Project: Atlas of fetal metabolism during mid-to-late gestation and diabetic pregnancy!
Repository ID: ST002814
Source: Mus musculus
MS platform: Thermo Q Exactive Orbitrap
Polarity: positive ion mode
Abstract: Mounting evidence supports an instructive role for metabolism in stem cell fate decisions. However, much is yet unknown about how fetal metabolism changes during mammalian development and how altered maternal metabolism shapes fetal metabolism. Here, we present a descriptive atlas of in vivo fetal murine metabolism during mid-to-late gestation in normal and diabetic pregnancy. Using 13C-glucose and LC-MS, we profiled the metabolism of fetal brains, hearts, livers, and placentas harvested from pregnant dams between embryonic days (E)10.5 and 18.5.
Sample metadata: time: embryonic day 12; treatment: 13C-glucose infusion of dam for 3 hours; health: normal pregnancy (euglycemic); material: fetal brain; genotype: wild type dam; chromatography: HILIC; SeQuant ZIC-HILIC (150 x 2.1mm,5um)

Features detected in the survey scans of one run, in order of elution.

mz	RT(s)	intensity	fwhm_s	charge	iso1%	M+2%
133.1074	269	5.3e4	34	-	-	-
449.2045	269	5.0e4	29	-	-	-
173.1278	269	4.5e4	47	-	-	-
350.1903	269	4.4e4	28	-	-	-
144.1467	269	3.8e4	25	-	-	-
195.0872	269	3.7e4	123	-	-	-
184.0572	269	3.5e4	19	-	-	-
197.9802	269	3.4e4	22	-	-	-
373.1622	269	3.1e4	19	-	-	-
409.0662	269	2.9e4	19	-	-	-
175.9982	269	2.7e4	16	-	-	-
255.2169	269	2.5e4	13	-	-	-
439.1840	269	1.7e4	16	-	-	-
370.2319	272	2.0e5	35	1	23	-
204.1351	272	1.9e5	34	-	-	-
159.0271	272	9.6e4	35	-	-	-
198.0865	272	8.0e4	28	-	-	-
241.0785	272	7.1e4	35	-	-	-
514.3097	272	5.9e4	25	-	-	-
413.3715	272	5.2e4	28	-	-	-
413.1390	272	3.3e4	25	-	-	-
175.0010	272	2.8e4	34	-	-	-
281.1328	272	2.0e4	13	-	-	-
132.1192	275	2.4e5	31	-	-	-
130.0495	275	2.0e5	44	-	-	-
200.1753	275	1.9e5	19	-	-	-
132.1066	275	1.7e5	41	-	-	-
204.1447	275	1.6e5	28	-	-	-
204.1632	275	1.4e5	31	-	-	-
126.0772	275	1.4e5	28	-	-	-
145.0490	275	1.1e5	34	-	-	-
342.3098	275	1.1e5	22	-	-	-
204.1066	275	1.1e5	19	-	-	-
102.0662	275	8.3e4	28	-	-	-
122.0688	275	6.0e4	31	-	-	-
106.0862	275	5.0e4	43	-	-	-
206.1423	275	5.0e4	22	-	-	-
144.1213	275	4.4e4	25	-	-	-
126.0659	275	3.3e4	79	-	-	-
321.0402	275	2.2e4	22	-	-	-
